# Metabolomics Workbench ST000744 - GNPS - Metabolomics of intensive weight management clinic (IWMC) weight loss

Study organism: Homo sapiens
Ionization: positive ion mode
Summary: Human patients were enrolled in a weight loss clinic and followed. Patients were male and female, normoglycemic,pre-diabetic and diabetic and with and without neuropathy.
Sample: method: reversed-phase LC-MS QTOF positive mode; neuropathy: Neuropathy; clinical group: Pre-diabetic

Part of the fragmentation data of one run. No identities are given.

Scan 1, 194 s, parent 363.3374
DOMINANT (70-100%): 328.2928	346.3026
MINOR (10-30%): 254.2547
TRACE (0-10%): 57.0711	71.0882	83.0859	149.0219	253.2505	272.2626	346.2516

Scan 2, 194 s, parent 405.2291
DOMINANT (70-100%): 323.2254	405.2312
MINOR (10-30%): 345.2174
TRACE (0-10%): 293.2433	341.2395	370.2731	387.3870

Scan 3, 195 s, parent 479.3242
DOMINANT (70-100%): 479.3272
MAJOR (30-70%): 88.1125
MINOR (10-30%): 59.0625	89.1163
TRACE (0-10%): 88.0777	397.2382	421.3572	443.3228	443.3479	461.3875

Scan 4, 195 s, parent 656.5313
DOMINANT (70-100%): 656.5407
MAJOR (30-70%): 639.3420
MINOR (10-30%): 639.5043
TRACE (0-10%): 59.0628	133.0858	354.1998	357.3442	415.2554	583.2560	583.2925

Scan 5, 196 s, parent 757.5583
DOMINANT (70-100%): 413.2661
MAJOR (30-70%): 757.5630
MINOR (10-30%): 367.2508
TRACE (0-10%): 367.2809	697.4003	697.4711

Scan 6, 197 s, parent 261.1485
DOMINANT (70-100%): 98.9744
MAJOR (30-70%): 99.9769	140.0015
MINOR (10-30%): 141.0017	157.1015	158.9975	160.0027	160.0378	201.0654
TRACE (0-10%): 220.0587

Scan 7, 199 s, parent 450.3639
DOMINANT (70-100%): 59.0627
MINOR (10-30%): 60.0652	349.2418	433.3660
TRACE (0-10%): 60.0847	391.2908	397.3460	409.2650	415.3581	415.3807

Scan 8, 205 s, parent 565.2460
DOMINANT (70-100%): 565.2482
MAJOR (30-70%): 509.1848
MINOR (10-30%): 223.0505	547.4999
TRACE (0-10%): 215.1453	279.1175	425.3140	453.1161	453.1397	529.4783

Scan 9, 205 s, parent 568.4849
DOMINANT (70-100%): 568.4820
MAJOR (30-70%): 533.4572	551.4622
MINOR (10-30%): 497.4357	515.4473
TRACE (0-10%): 265.2177	279.2341	479.4235	487.4517	551.3643

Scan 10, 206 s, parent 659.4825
DOMINANT (70-100%): 659.4827
MINOR (10-30%): 650.9688
TRACE (0-10%): 89.0604	133.0860	177.1138	385.3712	524.8298	623.4459	642.4573	657.3962

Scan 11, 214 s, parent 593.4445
DOMINANT (70-100%): 593.4412
MINOR (10-30%): 584.9285
TRACE (0-10%): 89.0603	133.0851	177.1123	558.4667	575.4720	576.3569	576.4716	585.4272

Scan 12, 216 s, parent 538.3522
DOMINANT (70-100%): 538.3549
MAJOR (30-70%): 387.2524	521.3165
MINOR (10-30%): 119.0851	177.0915	253.1791	371.2582	386.2987	480.2594
TRACE (0-10%): 503.4106

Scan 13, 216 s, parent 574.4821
DOMINANT (70-100%): 279.1593	574.4745
MAJOR (30-70%): 149.0231	205.0856	557.4586
MINOR (10-30%): 539.4462
TRACE (0-10%): 277.2174	279.2321	473.3627	521.4420

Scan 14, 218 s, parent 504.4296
DOMINANT (70-100%): 428.3644	504.4309
MAJOR (30-70%): 446.3746
MINOR (10-30%): 149.0221	391.2912	469.3570
TRACE (0-10%): 59.0627	165.0899	313.2688	487.2956

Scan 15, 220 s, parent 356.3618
DOMINANT (70-100%): 59.0622	339.3381
MAJOR (30-70%): 356.3573
MINOR (10-30%): 88.1136	249.1811	253.1431	298.3088	339.3069
TRACE (0-10%): 123.0832	227.1262

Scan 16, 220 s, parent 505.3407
DOMINANT (70-100%): 505.3440
MAJOR (30-70%): 496.8755
MINOR (10-30%): 59.0627	133.0850	362.2234	497.3719
TRACE (0-10%): 89.0593	177.1111	447.3897	503.7622

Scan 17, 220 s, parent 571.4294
DOMINANT (70-100%): 571.4268
MINOR (10-30%): 413.2534	413.2765	433.3360	451.3495	490.4726	511.3654	518.4704	554.4827	562.9070

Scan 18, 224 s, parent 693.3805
DOMINANT (70-100%): 693.3834
MINOR (10-30%): 413.2659	414.2685	415.2731
TRACE (0-10%): 59.0631	301.1408	302.1440	303.1468	633.3046	633.4497

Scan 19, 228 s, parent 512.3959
DOMINANT (70-100%): 512.4018
MAJOR (30-70%): 421.3689	495.3709
MINOR (10-30%): 327.2012	379.3555	449.3634	467.3666
TRACE (0-10%): 363.3292	431.3568	477.3678

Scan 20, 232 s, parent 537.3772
DOMINANT (70-100%): 385.2947	403.3028
MINOR (10-30%): 129.0557	455.3330	519.3783	520.4523
TRACE (0-10%): 147.0650	239.2364	477.3394	501.4833

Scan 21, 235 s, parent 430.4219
DOMINANT (70-100%): 297.2805
MAJOR (30-70%): 395.3927
MINOR (10-30%): 174.1491
TRACE (0-10%): 156.1378	239.2356	377.3785	412.3819	413.3116	413.3607

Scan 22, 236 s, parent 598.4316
DOMINANT (70-100%): 405.3734
MAJOR (30-70%): 545.4962	563.5010	581.5170
MINOR (10-30%): 527.4850	545.3887
TRACE (0-10%): 470.3825	517.5004	581.4038

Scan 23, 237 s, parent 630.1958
DOMINANT (70-100%): 630.1969
MAJOR (30-70%): 355.0737	371.1055	373.1001
MINOR (10-30%): 223.0616	281.0487	356.0686	357.0617	372.0967	447.1169

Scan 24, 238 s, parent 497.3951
DOMINANT (70-100%): 497.4015
MINOR (10-30%): 59.0635
TRACE (0-10%): 185.0801	377.1173	415.2638	437.2933	444.3925	462.4058	480.3577	480.4033

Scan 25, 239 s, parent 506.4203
DOMINANT (70-100%): 506.4229
MAJOR (30-70%): 88.1123
MINOR (10-30%): 433.1491	489.2303	489.3324
TRACE (0-10%): 116.1472	377.0917	377.1886	488.4141	489.3112

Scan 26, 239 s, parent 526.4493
DOMINANT (70-100%): 526.4446
MAJOR (30-70%): 88.1130
TRACE (0-10%): 413.2607	473.4513	490.4303	491.4368	491.4586	509.4156	509.4473	509.4625

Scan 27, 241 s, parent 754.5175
DOMINANT (70-100%): 754.5249
MINOR (10-30%): 414.2715	694.3889
TRACE (0-10%): 184.0732	413.2585	413.2839	634.3765	694.4708	695.3786	719.5639

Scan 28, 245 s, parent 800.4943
DOMINANT (70-100%): 800.5008
MINOR (10-30%): 391.2864	392.2893
TRACE (0-10%): 59.0628	149.0226	150.0248	167.0332	279.1627	393.2938	413.2661

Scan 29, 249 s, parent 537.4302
DOMINANT (70-100%): 537.4249
MINOR (10-30%): 59.0625
TRACE (0-10%): 282.0566	477.1925	477.2403	477.3184	477.3388	502.4250	519.4680	520.2789

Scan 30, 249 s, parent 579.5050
DOMINANT (70-100%): 301.1409
MINOR (10-30%): 543.4754	544.4824	561.4858	562.4911
TRACE (0-10%): 525.4672	526.4634
